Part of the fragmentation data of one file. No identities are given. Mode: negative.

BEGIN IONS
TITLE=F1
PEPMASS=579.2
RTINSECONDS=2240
203.0 2
245.2 7
289.1 100
469.2 3
END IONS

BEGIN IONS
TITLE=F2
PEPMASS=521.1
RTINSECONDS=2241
273.2 19
340.9 7
477.1 100
END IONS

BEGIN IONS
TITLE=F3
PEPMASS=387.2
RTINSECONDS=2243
113.0 3
119.0 3
163.0 59
207.2 100
225.2 6
369.2 26
END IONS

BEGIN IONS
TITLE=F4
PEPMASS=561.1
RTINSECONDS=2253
203.1 3
245.1 8
271.2 18
273.1 4
289.1 100
329.1 4
381.2 3
407.2 18
425.1 20
435.2 40
543.2 33
END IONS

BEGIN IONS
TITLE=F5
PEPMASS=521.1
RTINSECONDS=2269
273.1 23
341.1 7
359.2 21
457.2 2
477.1 100
END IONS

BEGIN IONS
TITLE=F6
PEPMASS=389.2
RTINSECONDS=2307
113.0 3
119.0 2
147.1 4
161.0 3
209.2 53
211.2 2
227.2 15
281.3 3
311.0 2
329.1 6
371.3 100
372.3 4
END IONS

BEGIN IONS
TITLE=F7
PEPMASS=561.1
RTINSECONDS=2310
203.0 3
245.1 7
271.1 17
273.2 10
283.1 3
287.0 5
289.1 100
299.1 5
328.1 3
329.2 9
377.2 4
381.2 5
391.2 2
407.1 26
409.2 18
423.2 3
425.2 28
435.1 75
517.3 5
543.2 60
END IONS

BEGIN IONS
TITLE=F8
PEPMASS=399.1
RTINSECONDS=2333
125.1 4
129.0 4
205.0 100
223.0 25
381.0 2
END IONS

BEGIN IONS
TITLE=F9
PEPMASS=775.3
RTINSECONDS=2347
387.2 100
END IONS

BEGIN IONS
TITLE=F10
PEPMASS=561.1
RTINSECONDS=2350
161.1 3
245.0 9
271.2 10
273.2 37
283.1 4
287.1 29
289.1 65
299.1 26
328.3 2
329.2 7
353.3 2
377.2 6
381.2 4
391.2 9
407.2 20
409.2 81
423.2 3
425.2 33
435.1 100
517.2 8
543.3 42
END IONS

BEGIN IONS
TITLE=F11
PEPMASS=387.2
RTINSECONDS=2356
112.9 3
119.0 5
143.0 3
147.0 5
163.0 100
179.1 2
207.1 25
209.2 4
225.1 14
279.1 5
341.1 3
369.1 29
END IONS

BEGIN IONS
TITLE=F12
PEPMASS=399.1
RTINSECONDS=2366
125.0 3
129.0 4
195.0 8
204.9 100
223.0 29
END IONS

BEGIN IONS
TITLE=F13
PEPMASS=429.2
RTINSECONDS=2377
163.1 32
205.0 9
223.0 11
225.0 10
369.2 39
387.3 100
411.2 3
END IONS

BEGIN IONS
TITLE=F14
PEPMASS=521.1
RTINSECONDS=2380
273.2 23
341.0 5
477.2 100
503.3 6
END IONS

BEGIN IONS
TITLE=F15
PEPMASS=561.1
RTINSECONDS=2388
161.0 6
245.1 5
271.1 3
273.1 43
287.1 35
289.2 15
299.1 42
329.2 3
365.3 3
391.1 10
407.2 8
409.1 100
423.2 2
425.2 18
435.1 87
484.3 3
517.2 7
543.1 15
END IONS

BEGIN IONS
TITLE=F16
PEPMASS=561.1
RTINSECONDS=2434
203.0 3
245.1 8
259.2 3
271.1 18
273.1 4
283.2 3
289.1 100
328.3 2
329.1 9
381.2 3
407.2 22
409.2 3
425.1 24
435.2 44
499.2 3
517.3 3
543.1 39
END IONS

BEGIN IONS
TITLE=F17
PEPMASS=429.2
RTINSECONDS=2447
163.2 8
207.1 13
369.2 58
387.2 100
411.3 2
END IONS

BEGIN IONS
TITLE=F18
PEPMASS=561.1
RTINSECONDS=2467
203.1 3
245.1 7
259.3 5
271.1 18
273.2 3
283.1 2
289.2 100
301.2 3
329.1 6
381.1 3
407.1 27
409.2 2
425.2 24
435.1 47
517.3 3
543.2 33
END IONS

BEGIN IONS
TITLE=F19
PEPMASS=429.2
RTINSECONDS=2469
163.1 6
207.1 17
369.2 40
387.2 100
411.1 3
END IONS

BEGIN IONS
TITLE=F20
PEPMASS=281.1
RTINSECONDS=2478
123.1 7
171.1 9
189.2 5
201.1 5
207.1 6
219.0 11
237.1 100
END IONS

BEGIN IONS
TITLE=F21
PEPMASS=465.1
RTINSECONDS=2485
177.0 11
285.1 100
303.1 86
447.2 3
END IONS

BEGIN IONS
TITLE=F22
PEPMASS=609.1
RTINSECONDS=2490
271.1 100
337.1 3
END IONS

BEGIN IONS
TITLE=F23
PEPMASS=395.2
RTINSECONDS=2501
231.2 15
241.2 4
247.3 6
249.3 2
259.3 8
263.1 3
271.2 8
277.2 8
289.1 12
307.3 9
315.2 2
323.2 11
333.2 34
334.2 3
351.2 100
352.2 7
359.2 7
377.3 60
378.2 5
END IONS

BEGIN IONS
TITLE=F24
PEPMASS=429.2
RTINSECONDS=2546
163.1 8
225.1 3
369.2 54
387.2 100
END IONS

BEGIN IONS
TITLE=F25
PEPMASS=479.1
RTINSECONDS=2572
273.2 6
289.1 86
299.2 4
317.1 100
461.1 4
END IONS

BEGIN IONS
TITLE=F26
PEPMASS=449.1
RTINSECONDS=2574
151.0 5
259.2 3
269.1 100
287.1 10
END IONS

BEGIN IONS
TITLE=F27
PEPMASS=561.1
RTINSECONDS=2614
245.1 8
271.1 21
273.1 3
289.0 100
329.2 4
381.1 3
407.2 18
409.1 9
425.1 24
435.2 40
543.2 29
END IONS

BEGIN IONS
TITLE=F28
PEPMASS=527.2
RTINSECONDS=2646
365.2 100
389.3 2
407.2 3
END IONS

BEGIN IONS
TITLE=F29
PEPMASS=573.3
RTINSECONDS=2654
365.3 85
407.2 3
527.1 100
END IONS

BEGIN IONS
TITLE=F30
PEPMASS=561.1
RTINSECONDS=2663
203.2 2
245.2 7
271.2 21
273.0 4
283.1 2
289.1 100
329.2 5
381.2 3
407.1 19
409.2 6
425.1 23
435.1 36
543.2 24
END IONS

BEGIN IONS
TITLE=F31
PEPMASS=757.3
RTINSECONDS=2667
369.2 5
387.2 100
429.3 4
739.3 2
END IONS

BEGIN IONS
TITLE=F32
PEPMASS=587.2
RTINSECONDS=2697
399.2 3
443.2 100
485.3 56
525.2 23
END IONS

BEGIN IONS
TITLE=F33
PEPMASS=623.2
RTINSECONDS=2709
255.1 3
271.0 6
300.0 24
314.0 3
315.1 100
389.2 9
419.1 10
END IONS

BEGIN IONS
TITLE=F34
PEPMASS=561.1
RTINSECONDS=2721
255.1 2
273.1 7
287.1 9
289.1 4
299.2 8
391.1 37
407.1 3
409.1 100
425.2 11
435.1 26
543.2 3
END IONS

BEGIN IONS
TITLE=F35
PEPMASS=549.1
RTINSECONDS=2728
386.1 5
387.1 2
505.1 100
END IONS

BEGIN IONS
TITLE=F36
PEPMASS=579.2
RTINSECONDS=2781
203.1 14
245.1 100
288.8 38
433.2 4
533.0 4
END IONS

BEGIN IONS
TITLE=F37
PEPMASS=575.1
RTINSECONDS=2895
229.1 14
243.1 9
245.0 6
271.2 9
283.1 6
287.1 41
325.1 6
351.2 5
391.2 8
393.2 15
394.1 45
395.1 8
405.2 6
407.2 27
409.1 5
413.2 12
431.2 27
437.2 28
449.1 100
513.2 6
531.3 8
557.1 14
END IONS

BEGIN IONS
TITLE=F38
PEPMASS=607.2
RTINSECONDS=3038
301.2 26
463.1 100
505.2 46
545.2 24
END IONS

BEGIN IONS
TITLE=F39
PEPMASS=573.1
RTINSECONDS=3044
409.2 2
447.1 4
453.1 100
END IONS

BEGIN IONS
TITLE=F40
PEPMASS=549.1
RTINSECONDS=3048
505.2 100
END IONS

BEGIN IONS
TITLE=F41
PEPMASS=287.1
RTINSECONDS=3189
201.1 4
243.1 14
259.1 100
269.1 6
END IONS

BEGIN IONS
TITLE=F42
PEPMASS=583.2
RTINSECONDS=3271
195.1 3
339.3 2
354.2 3
357.2 28
369.3 47
517.3 3
535.2 100
553.2 2
565.0 7
END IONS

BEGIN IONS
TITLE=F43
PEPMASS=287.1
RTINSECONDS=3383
125.0 3
135.1 2
151.0 100
243.1 3
259.2 5
269.2 6
END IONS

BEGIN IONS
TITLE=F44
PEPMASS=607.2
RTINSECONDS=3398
301.1 31
463.1 100
505.2 16
545.0 3
END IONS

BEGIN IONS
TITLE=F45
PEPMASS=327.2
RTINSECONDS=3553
155.2 4
165.1 8
171.1 24
177.1 6
183.0 8
185.1 3
193.1 7
197.1 2
209.1 14
211.2 57
221.2 20
227.2 3
229.1 100
239.2 13
247.2 11
273.2 5
291.2 69
309.3 18
END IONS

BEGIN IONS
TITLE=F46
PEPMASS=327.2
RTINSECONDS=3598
183.2 19
184.2 26
195.2 4
196.2 7
211.1 32
212.1 59
230.3 3
234.1 3
248.3 4
251.2 2
252.2 13
269.2 4
270.2 21
274.3 4
292.3 100
308.3 2
310.2 55
END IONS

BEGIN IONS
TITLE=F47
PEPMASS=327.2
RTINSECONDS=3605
125.1 2
183.1 37
193.1 2
195.1 12
211.1 87
213.2 4
229.2 5
243.3 3
247.3 4
251.2 11
269.2 22
273.3 3
291.3 100
309.3 46
END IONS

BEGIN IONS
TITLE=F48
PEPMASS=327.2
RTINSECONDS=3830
171.1 9
201.2 4
209.2 15
233.2 3
251.2 22
269.2 4
273.2 3
291.2 11
309.2 100
END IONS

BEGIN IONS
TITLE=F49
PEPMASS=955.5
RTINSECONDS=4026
391.4 4
407.3 12
435.4 24
453.4 10
455.4 44
467.5 2
477.7 4
481.0 3
523.5 100
594.3 3
595.3 44
613.4 55
631.5 10
731.4 48
749.3 10
775.3 6
793.4 23
794.5 9
893.3 42
894.9 3
936.0 4
937.3 52
END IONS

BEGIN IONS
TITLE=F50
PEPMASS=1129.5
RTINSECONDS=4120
1023.2 3
1041.4 100
1113.4 3
END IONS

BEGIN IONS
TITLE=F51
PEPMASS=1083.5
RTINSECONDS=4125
563.6 8
583.4 15
651.5 51
652.5 71
723.3 19
724.3 39
733.5 10
734.4 16
741.8 11
742.4 40
759.4 9
760.3 15
895.5 11
896.5 29
904.5 9
922.5 30
957.6 10
970.6 9
983.8 37
984.6 100
1065.4 14
1066.4 59
END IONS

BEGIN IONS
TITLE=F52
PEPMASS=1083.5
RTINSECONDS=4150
457.3 3
564.5 3
651.5 15
652.4 51
723.3 7
724.3 22
734.6 6
741.4 8
742.3 32
759.4 3
760.5 4
895.8 12
896.6 17
904.7 5
922.2 21
922.9 4
942.4 4
958.5 15
983.4 14
984.5 100
1022.4 6
1066.4 35
END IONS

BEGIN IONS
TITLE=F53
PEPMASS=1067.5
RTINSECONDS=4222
437.4 3
457.4 3
551.3 3
563.5 6
583.5 13
651.5 11
679.4 7
697.5 2
723.2 16
733.4 35
741.4 34
751.2 6
859.4 5
879.5 46
903.6 2
921.5 14
941.5 19
949.4 2
967.6 100
1025.3 7
1048.9 12
1049.5 59
END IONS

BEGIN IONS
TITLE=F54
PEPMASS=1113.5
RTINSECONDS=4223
1007.5 4
1025.4 100
1097.4 3
END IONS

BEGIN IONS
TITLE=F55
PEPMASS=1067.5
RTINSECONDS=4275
564.6 4
568.6 5
635.5 19
636.4 69
651.8 7
664.5 6
707.3 16
708.3 56
718.2 10
725.3 7
726.4 8
742.6 4
879.5 5
880.5 24
906.5 14
922.7 4
942.6 10
967.5 7
968.6 52
1006.4 8
1026.5 7
1050.4 100
END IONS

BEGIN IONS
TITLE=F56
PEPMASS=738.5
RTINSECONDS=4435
277.3 3
279.2 100
281.3 5
458.3 2
476.3 14
END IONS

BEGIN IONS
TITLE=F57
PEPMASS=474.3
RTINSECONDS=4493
277.2 100
END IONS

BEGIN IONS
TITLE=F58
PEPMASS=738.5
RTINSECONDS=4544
277.3 8
279.2 100
280.2 2
281.4 11
476.3 13
END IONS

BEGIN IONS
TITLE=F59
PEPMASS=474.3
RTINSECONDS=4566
196.0 2
277.2 100
END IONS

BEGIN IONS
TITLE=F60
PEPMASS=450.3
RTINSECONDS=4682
253.3 100
END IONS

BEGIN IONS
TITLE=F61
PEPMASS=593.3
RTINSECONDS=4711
223.0 31
241.1 58
277.3 28
315.2 100
333.2 11
413.3 2
END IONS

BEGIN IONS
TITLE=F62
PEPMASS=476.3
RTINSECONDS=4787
279.3 100
END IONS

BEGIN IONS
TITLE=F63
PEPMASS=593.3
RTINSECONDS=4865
223.1 4
241.1 41
277.2 100
315.0 50
413.3 44
END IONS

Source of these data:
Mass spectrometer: LTQ-FT
